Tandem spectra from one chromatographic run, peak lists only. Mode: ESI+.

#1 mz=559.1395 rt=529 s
M/Z, Relative intensity
224.061, 1.00
225.043, 0.92

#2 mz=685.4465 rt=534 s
M/Z, Relative intensity
80.948, 1.00
184.886, 0.95
301.228, 0.95
332.893, 0.97

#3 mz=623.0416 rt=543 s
M/Z, Relative intensity
289.943, 0.06
290.928, 0.06
291.937, 0.04
309.950, 0.05
331.953, 0.08
351.958, 0.06
353.963, 0.06
393.972, 0.07
395.962, 0.04
413.978, 0.13
415.972, 0.10
455.985, 0.19
457.989, 0.05
475.997, 0.16
477.987, 0.26
478.989, 0.04
540.007, 1.00
541.008, 0.06
558.017, 0.29

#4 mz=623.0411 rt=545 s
M/Z, Relative intensity
269.937, 0.05
289.941, 0.05
290.009, 0.03
311.949, 0.06
331.956, 0.04
351.962, 0.05
353.954, 0.04
391.976, 0.04
393.971, 0.13
413.973, 0.07
415.966, 0.07
416.959, 0.04
455.989, 0.11
457.985, 0.04
475.997, 0.15
477.988, 0.33
478.994, 0.04
540.006, 0.77
541.005, 0.10
558.018, 0.23
559.018, 0.03
623.033, 1.00

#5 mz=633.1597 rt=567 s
M/Z, Relative intensity
225.063, 0.02
284.812, 0.02
285.008, 0.03
287.009, 0.02
299.056, 0.02
301.057, 0.02
356.073, 0.03
357.066, 0.02
360.060, 0.01
373.087, 0.01
633.151, 1.00

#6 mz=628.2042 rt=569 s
M/Z, Relative intensity
73.047, 0.10
149.045, 0.09
167.058, 0.09
184.888, 0.08
223.065, 0.52
224.065, 0.13
225.043, 0.21
266.994, 0.10
268.005, 0.08
281.050, 0.19
282.054, 0.09
285.008, 0.44
299.063, 0.31
300.070, 0.15
355.069, 1.00
356.072, 0.59
357.067, 0.35
359.028, 0.21
371.098, 0.25
372.102, 0.25
429.091, 0.20
430.086, 0.07

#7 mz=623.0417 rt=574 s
M/Z, Relative intensity
206.970, 0.04
329.963, 0.04
351.958, 0.05
373.964, 0.03
393.972, 0.09
411.978, 0.05
413.980, 0.10
415.975, 0.08
455.988, 0.12
457.983, 0.05
475.993, 0.19
477.988, 0.24
540.006, 0.78
541.012, 0.09
558.016, 0.27
623.033, 1.00

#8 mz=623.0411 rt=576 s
M/Z, Relative intensity
125.991, 0.06
287.948, 0.04
290.926, 0.04
309.952, 0.05
331.957, 0.09
351.964, 0.08
393.971, 0.19
413.975, 0.08
415.974, 0.09
455.983, 0.15
457.986, 0.05
475.994, 0.19
477.989, 0.41
478.985, 0.07
540.004, 0.88
541.010, 0.08
558.015, 0.32
623.032, 1.00

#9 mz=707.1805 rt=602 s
M/Z, Relative intensity
184.890, 0.44
198.861, 0.32
223.065, 0.52
251.121, 0.31
281.051, 0.34
284.819, 0.27
286.811, 0.26
300.063, 0.29
301.064, 0.45
341.022, 0.31
355.069, 1.00
356.070, 0.57
357.065, 0.51
359.033, 0.44
360.029, 0.69
447.121, 0.36
551.329, 0.31
663.446, 0.41
701.991, 0.31

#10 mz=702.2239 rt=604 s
M/Z, Relative intensity
73.047, 0.09
167.053, 0.12
223.062, 0.50
225.047, 0.13
266.997, 0.17
281.052, 0.23
285.011, 0.19
297.085, 0.16
299.060, 0.45
300.062, 0.14
301.065, 0.09
341.018, 0.30
355.070, 1.00
356.071, 0.33
357.071, 0.13
359.030, 0.34
360.030, 0.13
371.101, 0.38
372.098, 0.11
429.088, 0.28
430.091, 0.15
445.118, 0.14

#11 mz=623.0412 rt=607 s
M/Z, Relative intensity
125.990, 0.05
247.933, 0.04
331.958, 0.10
351.962, 0.12
352.041, 0.05
352.957, 0.04
353.954, 0.04
393.972, 0.28
394.975, 0.04
395.971, 0.07
413.980, 0.18
415.977, 0.18
455.990, 0.12
475.998, 0.19
477.008, 0.05
477.993, 0.48
478.981, 0.05
540.007, 0.94
541.006, 0.13
558.019, 0.35
559.021, 0.06
623.032, 1.00

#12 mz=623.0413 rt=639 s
M/Z, Relative intensity
80.949, 0.09
290.923, 0.06
295.155, 0.07
329.966, 0.06
331.954, 0.12
351.964, 0.06
353.956, 0.10
393.977, 0.16
413.971, 0.13
415.973, 0.16
455.984, 0.33
457.973, 0.06
475.996, 0.24
477.990, 0.30
495.995, 0.05
540.006, 1.00
541.009, 0.17
542.003, 0.06
558.017, 0.36
559.011, 0.05
602.028, 0.06
619.425, 0.07

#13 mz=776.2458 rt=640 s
M/Z, Relative intensity
149.044, 0.11
216.923, 0.11
223.063, 0.41
281.051, 0.33
282.055, 0.14
285.008, 0.17
299.066, 0.23
355.072, 1.00
356.072, 0.31
357.073, 0.22
359.028, 0.42
360.031, 0.20
371.104, 0.83
372.108, 0.23
373.094, 0.18
374.105, 0.12
429.086, 0.29
430.089, 0.14
431.085, 0.19
445.121, 0.33
446.118, 0.21
447.119, 0.15

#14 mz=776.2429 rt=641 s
M/Z, Relative intensity
73.048, 0.08
223.066, 0.31
281.053, 0.10
297.082, 0.12
299.062, 0.29
300.059, 0.10
301.060, 0.09
341.015, 0.17
355.069, 1.00
356.069, 0.30
357.065, 0.18
358.069, 0.07
359.033, 0.20
360.025, 0.06
371.101, 0.47
372.101, 0.14
373.091, 0.12
429.085, 0.23
430.085, 0.07
431.085, 0.06
445.130, 0.12
446.130, 0.08

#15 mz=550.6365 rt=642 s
M/Z, Relative intensity
196.866, 0.08
200.945, 0.05
237.112, 0.08
295.154, 0.06
307.151, 0.06
423.223, 0.05
453.755, 0.06
547.339, 0.06
550.629, 1.00

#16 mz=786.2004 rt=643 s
M/Z, Relative intensity
216.922, 0.04
226.953, 0.04
237.111, 0.05
251.091, 0.05
259.158, 0.03
284.819, 0.05
296.868, 0.03
344.020, 0.03
400.739, 0.05
402.736, 0.03
455.221, 0.03
782.194, 0.46
783.190, 1.00
784.188, 0.52
784.614, 0.04

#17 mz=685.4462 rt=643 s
M/Z, Relative intensity
216.923, 1.00
494.935, 0.81
683.365, 0.77

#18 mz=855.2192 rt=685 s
M/Z, Relative intensity
64.978, 0.25
167.057, 0.24
216.923, 0.41
223.064, 0.39
225.061, 0.26
226.951, 0.65
231.062, 0.29
282.043, 0.25
297.083, 0.24
301.055, 0.26
355.071, 1.00
356.070, 0.27
357.068, 0.50
358.073, 0.38
359.029, 0.28
361.027, 0.40
372.101, 0.28
373.101, 0.56
412.854, 0.25
430.087, 0.40
431.083, 0.29
445.125, 0.37

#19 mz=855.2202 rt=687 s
M/Z, Relative intensity
150.043, 0.04
223.066, 0.04
225.040, 0.04
226.953, 0.09
297.085, 0.04
299.061, 0.07
355.070, 0.14
356.068, 0.20
357.069, 0.12
358.063, 0.05
359.027, 0.10
360.024, 0.04
371.106, 0.09
372.103, 0.08
373.103, 0.07
431.086, 0.04
446.122, 0.04
583.774, 0.05
855.210, 1.00

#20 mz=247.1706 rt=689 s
M/Z, Relative intensity
66.033, 0.07
75.950, 0.02
80.049, 0.02
83.061, 0.06
107.060, 0.12
124.088, 1.00
125.090, 0.03
148.086, 0.19
149.089, 0.03
165.117, 0.02
230.188, 0.02

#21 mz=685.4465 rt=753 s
M/Z, Relative intensity
80.948, 0.20
156.984, 0.22
158.963, 0.28
175.037, 0.23
184.888, 0.22
195.102, 0.18
200.959, 0.35
216.921, 1.00
226.953, 0.66
284.911, 0.18
296.097, 0.20
352.897, 0.19
683.341, 0.18
683.451, 0.18
683.608, 0.32

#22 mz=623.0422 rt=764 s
M/Z, Relative intensity
80.946, 0.21
90.976, 0.32
123.046, 0.16
158.962, 0.39
209.086, 0.16
211.097, 0.12
216.921, 0.30
226.952, 0.71
289.941, 0.15
323.145, 0.13
331.953, 0.14
352.895, 0.16
393.971, 0.19
413.972, 0.18
415.969, 0.31
455.989, 0.14
475.997, 0.27
477.986, 0.49
478.994, 0.15
540.004, 1.00
541.005, 0.12
558.011, 0.16

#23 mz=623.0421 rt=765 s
M/Z, Relative intensity
80.948, 0.13
158.962, 0.24
216.922, 0.32
218.922, 0.12
226.950, 0.24
237.107, 0.10
242.850, 0.10
280.894, 0.11
331.959, 0.15
351.958, 0.08
352.943, 0.10
353.162, 0.11
353.952, 0.10
393.974, 0.18
415.972, 0.20
455.988, 0.09
475.992, 0.13
477.998, 0.31
540.006, 0.78
541.016, 0.13
558.014, 0.16
623.034, 1.00

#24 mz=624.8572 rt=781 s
M/Z, Relative intensity
80.948, 0.02
90.975, 0.04
156.987, 0.01
158.965, 0.06
200.954, 0.02
216.922, 0.10
218.922, 0.04
226.952, 0.14
334.930, 0.02
352.895, 0.01
352.955, 0.01
415.970, 0.02
420.880, 0.01
455.986, 0.03
477.991, 0.04
540.004, 0.11
541.017, 0.02
558.015, 0.02
621.374, 0.02
621.955, 0.02
622.029, 1.00
623.032, 0.14

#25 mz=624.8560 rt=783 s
M/Z, Relative intensity
90.977, 0.05
122.094, 0.01
158.963, 0.06
186.999, 0.01
200.953, 0.05
216.923, 0.13
226.953, 0.17
227.956, 0.02
289.945, 0.01
294.941, 0.02
393.968, 0.02
413.977, 0.02
415.973, 0.02
455.984, 0.02
475.992, 0.03
477.988, 0.05
540.008, 0.11
558.018, 0.08
559.018, 0.01
622.029, 1.00
623.029, 0.16
623.296, 0.01

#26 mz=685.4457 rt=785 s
M/Z, Relative intensity
90.976, 0.10
158.965, 0.19
216.922, 0.62
218.918, 0.42
226.954, 1.00
236.911, 0.12
284.957, 0.15
294.944, 0.11
342.864, 0.18
362.919, 0.18
480.837, 0.12
529.961, 0.10

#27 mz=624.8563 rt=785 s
M/Z, Relative intensity
80.947, 0.02
90.978, 0.05
158.962, 0.05
200.952, 0.05
216.923, 0.13
218.917, 0.03
226.951, 0.24
289.942, 0.02
333.949, 0.02
352.897, 0.01
393.970, 0.03
413.974, 0.02
415.965, 0.02
455.989, 0.02
457.986, 0.02
477.992, 0.03
540.009, 0.10
541.010, 0.03
558.009, 0.03
602.026, 0.02
622.029, 1.00
623.030, 0.11

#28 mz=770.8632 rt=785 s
M/Z, Relative intensity
90.976, 0.08
158.964, 0.21
200.954, 0.09
216.923, 0.12
226.951, 1.00
227.953, 0.07
268.969, 0.04
294.871, 0.05
294.940, 0.07
315.194, 0.04
326.896, 0.05
352.899, 0.05
362.838, 0.05
362.927, 0.30
430.915, 0.19
498.903, 0.07

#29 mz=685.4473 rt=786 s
M/Z, Relative intensity
80.948, 0.03
90.977, 0.05
121.020, 0.03
158.963, 0.15
200.954, 0.07
206.891, 0.08
216.925, 0.23
218.920, 0.20
226.948, 0.30
289.113, 0.03
294.945, 0.04
336.926, 0.03
342.864, 0.04
344.883, 0.04
352.896, 0.09
362.926, 0.03
683.551, 0.04
685.438, 1.00

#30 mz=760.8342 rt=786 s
M/Z, Relative intensity
90.976, 0.24
101.073, 0.09
158.963, 0.25
200.955, 0.07
216.925, 0.43
218.920, 0.16
226.951, 1.00
284.911, 0.12
294.940, 0.08
336.924, 0.14
339.031, 0.06
351.177, 0.06
352.898, 0.78
354.897, 0.14
362.928, 0.32
420.884, 0.44
421.903, 0.07
422.885, 0.11
430.910, 0.07
488.872, 0.09
599.651, 0.07
648.055, 0.06

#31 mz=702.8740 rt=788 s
M/Z, Relative intensity
90.977, 0.02
158.965, 0.17
176.977, 0.02
200.955, 0.03
216.923, 0.05
226.952, 1.00
227.952, 0.04
245.072, 0.02
294.941, 0.05
336.923, 0.02
362.926, 0.22
430.918, 0.05
498.908, 0.02
566.897, 0.02
636.150, 0.01

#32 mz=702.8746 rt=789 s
M/Z, Relative intensity
90.977, 0.04
109.086, 0.01
158.964, 0.12
185.205, 0.02
200.951, 0.01
226.773, 0.01
226.952, 1.00
227.955, 0.05
228.955, 0.02
294.939, 0.09
362.925, 0.20
430.916, 0.07
431.919, 0.02
436.878, 0.01
498.898, 0.01
566.893, 0.01

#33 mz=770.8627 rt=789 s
M/Z, Relative intensity
90.977, 0.02
158.964, 0.18
200.952, 0.02
209.086, 0.02
216.925, 0.04
226.951, 1.00
227.957, 0.02
228.960, 0.05
276.139, 0.02
294.937, 0.07
328.890, 0.02
336.927, 0.02
362.858, 0.02
362.925, 0.41
363.932, 0.03
430.914, 0.33
431.924, 0.02
488.863, 0.02
498.904, 0.07
558.850, 0.02
566.885, 0.02

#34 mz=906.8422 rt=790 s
M/Z, Relative intensity
90.977, 0.05
124.086, 0.08
158.963, 0.09
200.953, 0.06
216.927, 0.06
226.952, 0.81
247.166, 0.14
294.938, 0.18
336.931, 0.05
352.899, 0.08
362.927, 0.79
363.936, 0.07
364.932, 0.05
430.915, 1.00
431.915, 0.05
432.917, 0.06
498.898, 0.32
499.900, 0.06
566.887, 0.27
567.894, 0.06
634.876, 0.16
702.867, 0.07

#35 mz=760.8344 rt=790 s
M/Z, Relative intensity
64.977, 0.04
90.977, 0.08
101.072, 0.10
158.965, 0.17
200.952, 0.12
216.922, 0.23
218.921, 0.06
226.952, 1.00
227.953, 0.06
294.936, 0.07
336.931, 0.07
352.901, 0.31
354.893, 0.16
362.927, 0.28
404.915, 0.06
420.887, 0.26
422.885, 0.08
430.916, 0.11
472.891, 0.05
488.865, 0.06
556.860, 0.06
608.879, 0.05

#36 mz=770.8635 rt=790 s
M/Z, Relative intensity
90.976, 0.06
158.964, 0.08
200.952, 0.02
216.922, 0.02
226.952, 1.00
227.955, 0.05
242.923, 0.02
292.961, 0.02
294.937, 0.13
336.926, 0.01
362.927, 0.33
363.928, 0.04
364.931, 0.02
422.879, 0.01
430.914, 0.34
431.914, 0.03
436.866, 0.01
498.906, 0.09
566.896, 0.05
634.872, 0.02

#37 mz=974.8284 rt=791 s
M/Z, Relative intensity
158.963, 0.11
226.951, 0.59
227.952, 0.05
242.928, 0.06
294.937, 0.11
336.926, 0.05
362.927, 0.51
364.922, 0.04
420.886, 0.09
430.914, 1.00
431.913, 0.16
498.901, 0.34
499.910, 0.04
540.885, 0.04
564.817, 0.04
566.890, 0.66
567.890, 0.10
634.872, 0.17
702.874, 0.15
770.853, 0.13
838.844, 0.05
906.829, 0.05

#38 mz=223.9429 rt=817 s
M/Z, Relative intensity
55.935, 0.31
56.942, 0.23
57.934, 0.37
72.937, 0.71
74.954, 0.14
84.938, 0.25
84.959, 1.00
90.947, 0.12
96.937, 0.24
97.968, 0.64
100.932, 0.22
102.971, 0.11
113.964, 0.17
115.966, 0.13
116.947, 0.12
116.971, 0.76
118.943, 0.46
126.967, 0.37
128.941, 0.15
131.975, 0.15
148.962, 0.17
219.875, 0.11

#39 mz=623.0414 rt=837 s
M/Z, Relative intensity
269.937, 0.04
289.946, 0.04
331.954, 0.06
351.959, 0.06
393.971, 0.11
395.969, 0.04
413.976, 0.10
415.970, 0.09
455.990, 0.10
457.982, 0.04
475.994, 0.15
477.989, 0.30
540.008, 0.77
541.011, 0.10
558.017, 0.22
623.032, 1.00

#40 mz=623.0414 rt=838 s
M/Z, Relative intensity
289.942, 0.05
331.953, 0.10
373.967, 0.05
393.969, 0.25
413.977, 0.10
415.970, 0.09
455.987, 0.21
457.983, 0.06
475.993, 0.26
477.989, 0.45
540.006, 1.00
541.006, 0.12
558.016, 0.32

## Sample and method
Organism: Homo sapiens
Mass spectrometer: maXis
Preparation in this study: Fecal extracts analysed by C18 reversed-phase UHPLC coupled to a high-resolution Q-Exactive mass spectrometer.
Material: feces
Clinical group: ulcerative colitis
Dataset: IBD Severity Part 2 Human Samples
